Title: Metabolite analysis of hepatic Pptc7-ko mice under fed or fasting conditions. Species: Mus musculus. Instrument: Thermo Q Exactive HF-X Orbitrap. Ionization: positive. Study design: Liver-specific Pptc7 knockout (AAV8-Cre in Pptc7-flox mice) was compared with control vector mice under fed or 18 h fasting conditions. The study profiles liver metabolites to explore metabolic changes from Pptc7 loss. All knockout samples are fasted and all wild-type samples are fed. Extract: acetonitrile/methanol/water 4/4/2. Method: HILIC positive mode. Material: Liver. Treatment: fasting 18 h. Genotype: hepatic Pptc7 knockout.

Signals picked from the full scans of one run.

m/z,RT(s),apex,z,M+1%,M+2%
778.5144,587,7.6e5,1,55,-
228.0862,587,5.2e5,-,-,-
220.9987,587,3.4e5,-,-,-
418.2790,587,3.4e5,-,-,-
218.1746,588,2.7e6,1,12,-
179.1176,588,3.7e5,-,-,-
722.5088,589,8.7e5,1,23,-
138.0579,589,8.0e5,-,-,-
120.0476,589,3.4e5,-,-,-
138.0548,590,1.3e6,-,-,-
234.0765,590,9.6e5,1,9,-
145.0969,590,5.7e5,-,-,-
221.0030,590,5.1e5,-,-,-
305.1199,590,4.3e5,-,-,-
460.2686,590,4.0e5,-,-,-
155.0423,590,3.7e5,-,-,-
766.5151,590,3.4e5,1,61,-
143.0813,591,1.9e6,1,6,-
107.0897,591,6.1e5,-,-,-
173.0918,591,5.4e5,-,-,-
123.0553,592,3.9e6,1,6,-
721.5056,592,1.7e6,-,-,-
274.2734,592,8.3e5,-,-,-
229.1543,592,8.2e5,-,-,-
372.2372,592,7.1e5,-,-,-
298.1642,592,5.9e5,1,14,-
81.0452,592,5.6e5,-,-,-
230.2474,592,5.3e5,-,-,-
473.2638,592,5.1e5,1,28,-
708.5110,592,5.1e5,-,-,-
406.1309,592,3.6e5,-,-,-
122.0713,592,3.3e5,-,-,-
978.3181,592,2.3e6,1,45,14
190.0253,593,1.5e6,-,-,-
111.0554,593,7.0e5,-,-,-
976.3034,593,2.2e6,1,43,-
116.1070,593,5.0e5,-,-,-
120.0808,593,3.4e5,-,-,-
144.9819,594,2.6e6,1,5,51
153.0326,594,8.1e5,-,-,-
130.1589,594,4.7e5,-,-,-
950.2877,595,1.4e6,1,39,13
124.0869,595,1.1e6,-,-,-
974.2874,595,9.1e5,1,42,-
261.1439,595,8.0e5,-,-,-
320.2061,595,6.3e5,-,-,-
972.2690,595,3.7e5,-,-,-
241.0290,595,8.2e5,-,-,-
69.0453,595,3.8e5,-,-,-
100.0872,596,7.8e5,-,-,-
115.1231,596,3.5e5,-,-,-
291.1042,597,2.6e6,1,8,-
176.1642,597,2.3e6,-,-,-
948.2716,597,8.5e5,1,41,-
241.1542,597,3.7e5,-,-,-
318.2996,597,3.4e5,1,18,-
759.2661,597,5.4e5,-,-,-
529.2030,597,3.7e5,-,-,-
255.1444,597,3.5e5,-,-,-
381.0847,598,1.7e6,1,16,-
186.1121,598,1.3e6,1,10,-
515.1604,598,1.1e6,1,23,-
131.1177,598,9.6e5,-,-,-
269.0389,598,8.3e5,-,-,-
975.3825,598,7.7e5,-,-,-
101.0713,598,5.5e5,-,-,-
521.1685,598,5.4e5,-,-,-
318.0790,598,4.2e5,-,-,-
472.1747,598,3.6e5,-,-,-
239.3456,598,3.4e5,-,-,-
157.0605,598,3.2e6,1,7,-
132.0766,598,2.4e6,1,6,-
356.2060,598,1.1e6,1,18,-
114.0663,598,8.8e5,-,-,-
157.0969,598,7.1e5,-,-,-
129.1021,598,7.0e5,-,-,-
283.1426,598,6.4e5,-,-,-
284.1629,598,6.4e5,-,-,-
323.1709,598,6.0e5,-,-,-
288.2528,598,3.3e5,-,-,-
189.1230,599,4.0e6,1,9,-
136.0616,599,2.8e6,1,6,-
808.1449,599,2.2e6,1,35,9
315.1080,599,1.2e6,1,20,-
922.2562,599,1.0e6,1,35,-
84.0812,599,5.1e5,-,-,-
830.1262,599,4.8e5,1,55,-
402.1721,599,4.4e5,-,-,-
164.0915,599,4.2e5,-,-,-
128.0705,599,3.4e5,-,-,-
588.1093,599,3.5e6,1,20,5
283.0693,599,2.8e6,1,9,-
780.5502,599,2.8e6,1,50,-
828.5499,599,8.4e5,1,40,25
211.1049,599,7.4e5,-,-,-
804.5495,599,7.3e5,1,53,-
100.0760,599,7.2e5,-,-,-
364.1165,599,6.1e5,-,-,-
610.0912,599,5.6e5,1,27,-
220.1175,599,5.6e5,-,-,-
117.0659,599,5.5e5,-,-,-
299.0430,599,5.4e5,-,-,-
808.5807,599,4.4e5,1,46,-
291.0212,599,3.7e5,-,-,-
778.5347,599,3.4e5,-,-,-
285.0975,599,3.3e5,-,-,-
273.1075,600,4.9e5,-,-,-
183.0431,600,4.7e5,-,-,-
111.0918,601,5.7e5,-,-,-
248.1852,601,1.8e6,1,13,-
232.1539,601,1.3e6,1,12,-
368.0938,601,9.4e5,1,13,-
86.0969,601,9.4e5,-,-,-
768.5312,601,8.6e5,1,58,-
118.1226,601,5.8e5,-,-,-
107.0836,601,4.3e5,-,-,-
288.2891,601,4.2e5,-,-,-
97.0763,601,3.4e5,-,-,-
143.0813,602,3.0e6,-,-,-
164.0737,602,3.0e6,1,7,6
147.0472,602,2.6e6,1,7,6
190.1183,602,9.3e5,-,-,-
305.0464,602,5.7e5,-,-,-
211.0121,602,3.6e5,-,-,-
102.0916,603,3.0e6,-,-,-
358.2216,603,1.9e6,1,21,-
511.1163,603,4.0e5,-,-,-
161.0918,604,4.2e6,1,7,-
212.0947,604,3.8e6,-,-,-
144.0653,604,7.4e5,-,-,-
894.2249,604,6.4e5,-,-,-
191.1022,604,5.1e5,-,-,-
614.1486,604,3.8e5,-,-,-
127.0501,604,1.4e6,-,-,-
147.0220,604,4.6e5,-,-,-
476.2274,604,3.8e5,-,-,-
134.0809,605,1.5e6,-,-,-
828.5478,605,5.4e5,-,-,-
330.0093,605,5.3e5,-,-,-
126.1136,605,1.8e6,-,-,-
125.9293,605,1.5e6,-,-,-
189.0303,605,1.3e6,-,-,-
302.0865,605,1.1e6,-,-,-
400.0282,605,6.6e5,-,-,-
183.0430,605,3.4e5,-,-,-
149.9995,606,5.0e5,-,-,-
648.0616,606,8.9e5,-,-,-
168.0477,606,6.7e5,-,-,-
888.0973,606,5.5e5,-,-,-
273.0179,606,5.2e5,-,-,-
699.5780,606,4.9e5,-,-,-
398.0324,607,3.7e6,1,7,-
126.3691,607,9.4e5,-,-,-
125.6760,607,9.2e5,-,-,-
688.5867,607,8.0e5,-,-,-
885.6197,607,4.6e5,-,-,-
395.0240,607,3.9e5,-,-,-
168.0551,607,3.3e5,-,-,-
127.0188,608,3.3e6,-,-,-
518.0916,608,3.2e6,-,-,-
813.6012,608,1.1e6,2,55,-
149.0377,608,8.9e5,-,-,-
697.1001,608,8.4e5,1,35,-
630.0724,608,7.5e5,-,-,-
332.1443,608,7.0e5,-,-,-
876.6089,608,6.4e5,1,54,-
505.0565,608,4.7e5,-,-,-
768.1206,608,3.6e5,-,-,-
130.0219,608,3.4e5,-,-,-
393.0768,608,1.2e6,-,-,-
168.0450,608,7.8e5,-,-,-
938.6160,608,7.1e5,-,-,-
520.0879,608,5.6e5,-,-,-
80.9643,608,5.4e5,-,-,-
884.6203,608,4.8e5,-,-,-
822.1149,608,4.3e5,-,-,-
824.5906,608,4.2e5,-,-,-
643.1049,608,3.6e5,-,-,-
773.0757,609,4.1e6,1,27,33
203.9694,609,9.0e5,-,-,-
204.2741,609,7.5e5,-,-,-
350.1010,609,3.2e6,-,-,-
246.0213,609,9.4e5,-,-,-
413.9971,609,6.9e5,-,-,-
163.9775,609,6.3e5,-,-,-
275.0690,609,4.3e5,-,-,-
145.1050,609,3.8e5,-,-,-
295.1283,609,3.4e5,-,-,-
203.4107,610,1.9e6,-,-,-
204.8388,610,1.9e6,-,-,-
407.2383,610,1.4e6,-,-,-
104.9924,610,6.2e5,-,-,-
372.0828,610,9.7e5,-,-,-
205.6186,610,4.5e5,-,-,-
144.1017,611,4.1e6,-,-,-
126.0549,611,2.6e6,1,11,-
866.1932,611,1.1e6,-,-,-
266.0549,611,5.8e5,-,-,-
100.1120,611,4.9e5,-,-,-
308.0902,611,3.5e5,-,-,-
